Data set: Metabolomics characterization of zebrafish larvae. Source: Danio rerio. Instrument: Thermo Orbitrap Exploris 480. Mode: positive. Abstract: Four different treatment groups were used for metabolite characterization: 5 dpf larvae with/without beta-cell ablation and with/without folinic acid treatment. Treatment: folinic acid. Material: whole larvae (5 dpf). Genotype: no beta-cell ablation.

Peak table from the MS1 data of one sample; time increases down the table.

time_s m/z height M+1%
550 826.777 4.5e5 -
550 402.840 4.2e5 -
550 306.861 3.8e5 -
550 420.852 2.5e5 -
550 432.853 2.5e5 -
550 305.870 2.4e5 -
550 83.224 2.4e5 -
550 319.873 2.3e5 -
550 736.779 1.7e5 -
550 707.789 1.6e5 -
550 611.809 1.6e5 -
550 96.925 1.5e5 -
550 388.861 1.5e5 -
550 373.833 1.5e5 -
550 713.785 1.5e5 -
550 767.737 1.1e5 -
550 595.794 1.0e5 -
550 402.880 1.0e5 -
550 308.850 8.0e4 -
550 730.799 6.9e4 -
550 140.936 4.9e5 -
550 745.769 4.0e5 46
550 695.782 3.9e5 -
550 79.990 3.3e5 -
550 689.773 2.1e5 -
550 892.727 2.0e5 -
550 795.755 1.9e5 -
550 792.778 1.7e5 -
550 752.721 1.7e5 -
550 177.879 1.6e5 -
550 221.897 1.5e5 -
550 696.286 1.5e5 -
550 787.752 1.4e5 -
550 511.833 1.4e5 -
550 474.900 1.4e5 -
550 894.724 1.3e5 -
550 808.804 1.2e5 -
550 572.877 1.2e5 -
550 516.810 1.2e5 -
550 742.786 1.2e5 -
550 647.792 1.1e5 -
550 436.866 1.1e5 -
550 178.879 1.0e5 -
550 474.802 9.9e4 -
550 107.719 8.6e4 -
550 280.941 8.5e4 -
551 121.923 3.6e5 -
551 77.927 1.3e5 -
551 878.720 9.9e4 -
551 138.919 8.2e4 -
552 823.783 5.2e5 -
552 514.871 5.0e5 -
552 518.830 4.8e5 -
552 600.793 4.1e5 -
552 714.783 3.2e5 -
552 738.761 2.6e5 -
552 488.836 2.6e5 -
552 744.772 2.4e5 -
552 697.283 1.8e5 -
552 111.915 1.8e5 -
552 599.797 1.8e5 -
552 785.767 1.8e5 -
552 80.534 1.7e5 -
552 793.760 1.7e5 -
552 435.871 1.5e5 -
552 865.761 1.5e5 -
552 291.887 1.5e5 -
552 513.878 1.4e5 -
552 805.765 1.4e5 -
552 768.733 1.4e5 -
552 836.739 1.3e5 -
552 376.826 1.3e5 -
552 780.736 1.3e5 -
552 716.748 1.2e5 -
552 294.880 1.2e5 -
552 781.739 1.2e5 -
552 434.849 1.2e5 -
552 729.805 1.1e5 -
552 762.763 1.1e5 -
552 598.834 1.1e5 -
552 760.772 1.1e5 -
552 662.792 1.0e5 -
552 617.809 1.0e5 -
552 602.791 9.8e4 -
552 891.732 9.6e4 -
552 815.723 9.1e4 -
552 791.777 8.7e4 -
552 490.884 8.4e4 -
552 669.762 8.4e4 -
552 690.275 7.5e4 -
552 83.724 7.4e4 -
552 80.756 7.3e4 -
552 681.764 7.3e4 -
553 136.935 5.5e5 -
553 334.873 5.3e5 -
553 332.873 4.6e5 -
553 136.947 4.0e5 -
553 708.829 3.7e5 -
553 812.761 2.4e5 -
553 796.748 2.3e5 -
553 419.858 1.9e5 -
553 737.766 1.9e5 -
553 848.699 1.8e5 -
553 506.783 1.7e5 -
553 182.964 1.6e5 -
553 604.760 1.5e5 -
553 317.877 1.5e5 -
553 670.759 1.3e5 -
553 687.790 1.3e5 -
553 893.729 1.1e5 -
553 691.772 1.0e5 -
553 316.930 7.5e4 -
553 226.151 6.9e4 -
554 318.918 7.4e5 -
554 374.827 7.1e5 -
554 332.868 6.3e5 -
554 810.762 6.2e5 -
554 862.715 5.2e5 32
554 668.761 4.7e5 -
554 568.784 4.6e5 -
554 472.804 4.2e5 -
554 276.868 4.2e5 -
554 486.838 3.8e5 -
554 278.943 3.4e5 -
554 358.814 3.1e5 -
554 408.806 2.9e5 -
554 310.829 2.7e5 -
554 794.749 2.6e5 -
554 584.815 2.6e5 -
554 192.907 2.3e5 -
554 317.924 2.1e5 -
554 236.900 2.0e5 -
554 596.836 2.0e5 -
554 376.919 2.0e5 -
554 180.872 2.0e5 -
554 570.780 1.8e5 -
554 806.806 1.7e5 -
554 336.871 1.5e5 -
554 446.762 1.4e5 -
554 360.812 1.3e5 -
554 586.813 1.3e5 -
554 786.754 1.2e5 -
554 458.789 1.1e5 -
554 842.753 1.1e5 -
554 646.793 1.0e5 -
554 715.748 9.8e4 -
554 282.980 9.2e4 -
554 112.896 8.7e4 -
554 784.767 8.4e4 -
554 309.974 8.1e4 -
554 418.836 7.7e4 -
554 750.722 2.4e5 -
554 404.838 1.4e5 -
554 850.697 1.2e5 -
554 554.768 1.1e5 -
554 410.804 9.6e4 -
555 652.745 2.5e5 -
555 100.039 1.1e5 -
555 472.823 8.0e4 -
555 117.066 7.5e4 -
555 736.708 7.3e4 -
558 376.930 1.5e5 -
558 280.950 8.4e4 -
558 428.796 8.0e4 -
558 81.045 4.0e5 -
558 330.819 1.6e5 -
558 85.040 8.2e4 -
558 86.096 7.3e4 -
560 250.808 1.0e5 -
560 114.066 5.5e5 -
562 120.966 7.4e5 -
562 250.153 4.1e5 -
562 358.853 7.2e4 -
562 212.197 5.0e5 -
562 274.910 4.8e5 -
562 400.882 3.3e5 -
562 356.855 2.6e5 -
562 454.832 1.4e5 -
562 314.845 1.0e5 -
562 249.150 8.8e4 -
562 342.840 7.7e4 -
563 438.859 1.3e5 -
563 276.908 1.1e5 -
563 260.894 1.0e5 -
563 288.889 8.9e4 -
563 594.878 7.8e4 -
564 204.928 6.3e5 -
564 156.042 4.8e5 7
564 162.899 3.3e5 -
564 340.882 3.1e5 -
564 384.908 2.9e5 -
564 496.901 2.8e5 -
564 196.878 2.5e5 -
564 482.885 1.2e5 -
564 298.871 1.1e5 -
564 262.969 1.1e5 -
564 206.926 9.8e4 -
564 211.194 9.7e4 -
564 498.899 8.3e4 -
564 326.866 7.7e4 -
565 258.936 5.1e5 -
565 480.927 4.2e5 15
565 158.922 2.1e5 -
565 466.911 1.7e5 -
565 422.885 1.6e5 -
565 578.904 1.5e5 -
565 282.897 1.1e5 -
565 504.888 1.1e5 -
565 548.913 1.0e5 -
565 244.920 9.9e4 -
565 260.934 9.2e4 -
565 216.015 7.8e4 -
565 78.956 5.5e5 -
565 324.908 5.3e5 5
565 562.930 2.9e5 15
565 164.992 1.9e5 -
565 103.951 1.3e5 -
565 310.892 1.0e5 -
565 586.891 1.0e5 -
565 272.915 8.6e4 -
566 368.934 4.4e5 -
566 180.904 3.2e5 -
566 450.937 3.1e5 14
566 406.911 2.8e5 -
566 532.940 2.1e5 -
566 266.923 2.0e5 -
566 488.914 1.6e5 -
566 106.951 1.4e5 -
566 246.996 1.1e5 -
566 668.894 9.1e4 -
566 328.997 8.3e4 -
566 293.053 7.0e4 -
567 114.066 6.8e5 -
567 188.954 6.3e5 -
567 546.956 5.8e5 15
567 628.959 2.8e5 -
567 256.941 2.2e5 -
567 570.917 2.0e5 -
567 294.918 1.7e5 -
567 228.946 1.7e5 -
567 262.907 1.4e5 -
567 644.933 1.4e5 -
567 652.919 1.4e5 -
567 146.926 1.4e5 -
567 614.943 1.2e5 -
567 244.960 1.0e5 -
567 234.179 9.2e4 -
567 696.947 8.5e4 -
567 726.936 8.5e4 -
567 734.923 8.2e4 -
567 354.958 7.9e4 -
567 353.963 7.6e4 -
567 710.962 1.5e5 -
568 197.103 2.8e5 -
568 100.063 2.8e5 -
568 202.108 8.5e4 -
569 179.093 2.8e5 -
569 338.944 9.8e4 -
569 538.969 7.1e5 13
569 434.963 6.8e5 13
569 164.930 5.9e5 -
569 390.937 5.9e5 -
569 516.966 4.7e5 13
569 149.018 4.3e5 -
569 664.999 4.1e5 16
569 250.949 3.8e5 -
569 472.940 3.7e5 11
569 554.943 3.5e5 15
569 598.969 3.3e5 15
569 694.988 3.2e5 21
569 636.946 3.0e5 -
569 212.972 2.7e5 -
569 142.948 2.7e5 -
569 87.977 2.4e5 -
569 246.933 2.4e5 -
569 776.991 2.1e5 -
569 784.978 2.0e5 -
569 747.002 2.0e5 -
569 344.984 1.9e5 -
569 680.972 1.8e5 17
569 843.019 1.7e5 -
569 762.975 1.5e5 -
569 91.972 1.4e5 -
569 328.936 1.4e5 -
569 180.978 1.3e5 -
569 540.927 1.3e5 -
569 800.952 1.2e5 -
569 568.978 1.2e5 -
569 414.955 1.2e5 -
569 376.921 1.2e5 -
569 146.019 1.2e5 -
569 420.947 1.2e5 -
569 575.977 1.1e5 -
569 526.988 1.1e5 -
569 458.924 1.1e5 -
569 650.982 1.1e5 -
569 534.976 1.1e5 -
569 477.031 1.0e5 -
569 502.951 9.8e4 -
569 472.997 9.4e4 -
569 829.004 9.3e4 -
569 786.937 8.4e4 -
569 844.978 8.0e4 -
569 622.928 8.0e4 -
569 770.963 7.6e4 -
569 492.943 7.5e4 -
569 519.981 7.1e4 -
569 584.952 7.1e4 -
570 582.995 5.7e5 17
570 761.017 3.5e5 23
570 360.947 2.2e5 -
570 702.976 2.2e5 16
570 718.949 1.6e5 -
570 329.009 1.5e5 -
570 516.988 1.3e5 -
570 688.959 1.3e5 -
570 395.028 1.1e5 -
570 567.990 1.1e5 -
570 858.994 9.8e4 -
570 704.933 9.4e4 -
570 496.958 9.0e4 -
570 251.983 8.5e4 -
570 866.981 8.2e4 -
570 426.987 7.9e4 -
571 620.972 4.1e5 12
571 606.956 1.8e5 16
571 404.973 1.5e5 -
571 344.910 7.3e4 -
571 240.967 3.7e5 -
571 278.944 3.4e5 -
571 524.953 3.0e5 -
571 313.025 2.7e5 -
571 231.022 2.4e5 -
571 332.952 2.4e5 -
571 262.982 2.3e5 -
571 442.949 2.1e5 -
571 200.041 2.1e5 -
571 178.059 2.0e5 -
571 247.004 2.0e5 -
571 486.977 1.6e5 -
571 322.970 1.4e5 -
571 375.966 1.2e5 -
571 732.985 8.3e4 -
571 792.965 7.8e4 -
571 222.005 7.8e4 -
571 518.966 7.3e4 -
571 210.957 7.1e4 -
571 560.982 7.1e4 -
572 527.968 7.6e4 -
572 83.060 7.4e4 -
573 173.091 8.0e4 -
574 348.926 1.0e5 -
575 199.105 1.4e5 -
575 294.000 7.0e4 -
575 81.045 3.7e5 -
575 215.079 3.1e5 -
575 140.068 7.1e4 -
576 255.098 2.2e5 14
578 184.920 6.9e4 -
582 151.109 3.6e5 -
582 94.930 1.8e5 -
582 176.875 1.3e5 -
584 196.878 9.0e4 -
585 174.896 7.1e4 -
588 266.160 9.7e4 -
595 114.066 5.7e5 -
598 265.112 2.1e5 13
609 87.092 2.9e5 -
609 101.071 2.7e5 -
609 128.118 1.0e5 -
609 75.055 8.0e4 -
610 77.091 1.8e5 -
612 74.060 2.0e5 -
616 170.146 2.1e5 -
619 118.086 4.8e5 -
619 179.128 3.7e5 20
627 114.066 5.6e5 -
627 220.647 1.2e5 -
628 77.091 3.9e5 -
629 103.087 3.0e5 -
629 111.092 8.0e4 -
630 119.082 1.1e5 -
631 77.091 3.9e5 -
634 102.055 7.5e4 -
634 89.107 5.4e5 -
634 114.066 5.3e5 -
634 81.045 4.0e5 -
635 369.250 6.8e5 18
635 185.128 2.5e5 14
635 227.655 1.8e5 20
635 111.055 1.2e5 -
635 279.686 8.5e4 -
635 157.080 7.1e4 -
637 161.128 1.8e5 -
637 399.145 1.5e5 17
638 72.081 6.9e5 6
638 130.086 4.6e5 6
638 137.103 4.2e5 -
638 154.124 4.2e5 -
638 133.097 4.0e5 7
